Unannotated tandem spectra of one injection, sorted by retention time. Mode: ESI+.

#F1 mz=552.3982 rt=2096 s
[550.622,100.0]; [285.274,11.0]; [298.341,10.8]; [377.215,8.3]; [333.190,7.8]; [341.332,6.7]; [117.093,6.2]; [133.085,6.1]; [385.358,5.3]; [525.283,5.0]; [547.315,4.2]; [299.341,3.8]; [131.065,3.7]; [344.305,3.6]; [535.459,3.6]; [543.402,3.6]; [343.333,3.4]; [486.354,3.3]

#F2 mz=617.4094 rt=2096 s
[617.404,100.0]; [615.417,4.6]; [262.083,4.3]; [374.210,3.9]; [276.094,3.5]; [353.357,3.5]; [487.265,3.0]; [336.313,2.9]; [415.248,2.7]; [490.248,2.4]; [416.244,2.1]; [614.495,2.0]; [333.774,1.9]; [133.080,1.9]; [602.369,1.9]; [130.154,1.8]; [263.092,1.8]; [341.334,1.8]

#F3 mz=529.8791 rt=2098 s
[481.262,100.0]; [527.344,66.7]; [133.087,63.6]; [413.357,58.6]; [384.728,52.5]; [513.393,52.5]; [293.162,51.5]; [375.245,51.5]; [254.177,50.5]; [525.295,50.5]; [104.992,49.5]; [283.169,49.5]; [276.963,48.5]; [392.346,48.5]; [313.268,47.5]; [457.290,46.5]; [297.307,44.5]; [428.135,40.4]

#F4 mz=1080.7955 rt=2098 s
[1080.798,100.0]; [574.360,8.3]; [1078.675,8.0]; [339.329,6.1]; [133.085,5.6]; [353.913,5.1]; [621.386,4.7]; [1063.797,3.6]; [596.295,3.4]; [1015.569,3.3]; [1050.164,2.2]; [153.930,2.0]; [1074.299,2.0]; [808.896,1.9]; [889.424,1.9]; [1075.633,1.9]; [765.779,1.6]; [699.905,1.2]

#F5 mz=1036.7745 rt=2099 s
[1036.771,100.0]; [133.084,4.4]; [860.576,3.3]; [117.091,3.2]; [383.177,3.2]; [583.396,3.2]; [661.429,2.9]; [115.074,2.5]; [506.348,2.4]; [947.650,2.4]; [394.260,2.3]; [565.316,2.3]; [839.607,2.3]; [580.296,2.3]; [587.222,2.1]; [1021.122,2.1]; [1032.473,2.1]; [1019.735,2.0]

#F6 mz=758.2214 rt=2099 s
[299.059,100.0]; [503.099,90.8]; [429.086,74.6]; [758.219,66.5]; [504.116,43.2]; [617.428,39.4]; [743.550,39.4]; [281.046,38.7]; [359.034,34.4]; [756.594,29.3]; [430.088,27.0]; [282.048,25.4]; [367.983,22.7]; [460.949,20.5]; [345.965,17.3]; [415.037,17.3]; [341.014,16.9]; [431.078,16.9]

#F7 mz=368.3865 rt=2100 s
[268.977,100.0]; [333.349,100.0]; [352.346,93.0]; [179.052,90.7]; [278.096,88.4]; [353.269,83.7]; [366.198,83.7]; [326.082,76.7]; [366.311,74.4]; [255.817,62.8]; [310.869,39.5]; [349.312,34.9]; [329.743,30.2]; [324.385,27.9]; [366.867,23.2]

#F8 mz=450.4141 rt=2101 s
[285.273,100.0]; [343.319,78.4]; [344.327,26.6]; [286.278,18.1]; [89.053,12.7]; [287.285,12.4]; [303.291,8.0]; [345.331,7.6]; [131.101,7.2]; [269.242,5.9]; [433.400,4.6]; [114.130,4.4]; [97.095,3.9]; [111.112,3.8]; [129.089,3.6]; [411.366,3.5]; [448.313,3.5]; [145.095,3.3]

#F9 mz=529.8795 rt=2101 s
[102.121,100.0]; [527.409,78.6]; [525.292,68.3]; [526.280,65.1]; [481.249,60.4]; [513.343,58.7]; [133.085,56.4]; [421.251,56.4]; [485.348,53.2]; [134.088,48.4]; [443.281,47.6]; [523.242,47.6]; [328.215,46.0]; [458.305,43.7]; [503.286,42.9]; [311.198,42.1]; [493.401,41.3]; [333.188,39.7]

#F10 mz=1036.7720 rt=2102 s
[1036.768,100.0]; [133.081,4.2]; [1019.742,3.5]; [113.060,2.8]; [741.180,2.8]; [447.117,2.2]; [975.563,2.2]; [402.080,2.1]; [111.106,1.8]; [385.395,1.3]; [452.360,1.3]; [1034.422,1.3]; [322.981,1.2]; [906.677,1.2]; [1020.783,1.2]; [1031.688,1.2]; [1033.488,1.2]; [561.534,1.1]

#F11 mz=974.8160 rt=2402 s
[430.915,100.0]; [431.916,20.9]; [702.868,10.1]; [432.916,8.2]; [158.968,5.2]; [566.896,5.1]; [294.937,3.7]; [703.865,3.0]

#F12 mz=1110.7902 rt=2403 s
[430.912,100.0]; [838.839,41.1]; [566.888,28.3]; [702.864,27.0]; [158.965,9.5]; [431.914,7.4]; [839.842,5.4]; [974.820,4.9]; [703.858,4.0]; [294.940,3.1]; [567.887,2.9]

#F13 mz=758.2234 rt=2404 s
[299.065,100.0]; [503.111,93.3]; [758.222,68.6]; [429.089,55.2]; [355.069,46.6]; [281.048,46.2]; [359.018,45.8]; [505.104,34.5]; [430.093,33.9]; [504.099,24.4]; [300.066,22.5]; [283.043,21.9]; [285.004,17.3]; [352.897,17.0]; [284.046,13.4]; [371.099,13.4]; [418.999,12.3]; [346.979,11.7]

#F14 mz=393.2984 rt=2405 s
[393.293,100.0]; [347.249,11.9]; [391.305,11.7]; [232.214,8.7]; [359.195,8.0]; [315.154,7.6]; [302.145,7.4]; [301.683,4.8]; [270.997,3.7]; [366.673,3.7]; [353.677,3.0]; [377.322,3.0]

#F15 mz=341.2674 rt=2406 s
[341.266,100.0]; [301.142,26.9]; [339.286,5.5]; [324.164,4.6]; [153.202,3.8]; [339.103,3.7]; [293.862,3.5]; [97.096,3.2]; [302.157,2.5]; [275.728,1.4]; [299.847,0.8]; [300.872,0.7]

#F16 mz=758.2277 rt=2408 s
[299.064,100.0]; [352.901,95.8]; [758.219,90.3]; [503.108,88.7]; [504.114,50.0]; [429.089,46.9]; [355.068,36.6]; [281.045,35.3]; [356.091,31.3]; [430.088,31.3]; [505.099,30.0]; [431.079,25.0]; [300.059,24.5]; [286.010,23.7]; [359.018,23.4]; [580.844,22.1]; [488.858,21.3]; [285.024,21.1]

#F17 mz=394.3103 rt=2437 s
[302.994,100.0]; [150.024,96.3]; [280.124,92.7]; [301.143,87.2]; [339.327,83.6]; [310.016,81.8]; [109.065,74.5]; [122.028,72.7]; [371.884,61.8]; [357.283,60.0]; [331.106,58.2]; [259.137,47.3]; [294.736,45.5]; [376.300,41.8]; [165.815,34.5]; [330.014,32.7]; [221.825,30.9]; [253.829,23.6]

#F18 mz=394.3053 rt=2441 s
[394.306,100.0]; [379.288,63.1]; [278.977,32.2]; [122.999,31.6]; [312.073,29.5]; [365.256,26.2]; [366.301,26.2]; [305.941,24.2]; [238.287,22.8]; [377.335,19.5]; [377.181,13.4]; [337.867,12.1]; [335.692,10.1]

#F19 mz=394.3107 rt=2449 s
[394.311,100.0]; [98.090,6.9]; [379.294,5.8]; [392.283,2.9]; [351.294,2.6]; [336.404,2.4]; [350.259,2.3]; [377.320,2.1]; [133.094,2.0]; [362.218,2.0]; [281.149,1.9]; [380.321,1.9]; [369.933,1.9]; [329.060,1.7]; [385.090,1.6]; [124.140,1.5]; [271.096,1.5]; [311.170,1.5]

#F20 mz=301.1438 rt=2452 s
[263.834,100.0]; [101.052,94.3]; [270.079,84.9]; [299.177,77.3]; [147.079,75.4]; [132.053,73.6]; [131.090,69.8]; [278.210,60.4]; [148.120,34.0]; [105.084,24.5]; [111.918,20.7]

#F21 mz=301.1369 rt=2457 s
[260.961,100.0]; [265.248,94.1]; [288.075,90.2]; [299.155,84.3]; [91.049,70.6]; [262.955,66.7]; [136.058,62.8]; [266.282,58.9]; [259.867,47.1]; [143.049,43.2]; [270.038,27.5]; [275.942,19.6]; [105.034,15.7]

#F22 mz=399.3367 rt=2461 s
[98.092,100.0]; [397.328,39.9]; [99.096,23.9]; [383.295,21.4]; [126.129,15.1]; [302.199,13.2]; [339.289,11.5]; [91.042,11.3]; [107.088,10.4]; [295.041,10.2]; [357.907,10.2]; [365.288,10.2]; [95.081,9.9]; [199.064,9.3]; [262.066,8.8]; [393.205,8.8]; [301.087,8.5]; [352.129,8.5]

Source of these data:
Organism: Bacteria (unidentified marine isolate)
MS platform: micrOTOF-Q II
Method: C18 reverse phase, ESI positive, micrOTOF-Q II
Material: bacterial culture extract
Extract: ethyl acetate
Insecticidal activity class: C
Medium: A1 liquid medium
Dataset: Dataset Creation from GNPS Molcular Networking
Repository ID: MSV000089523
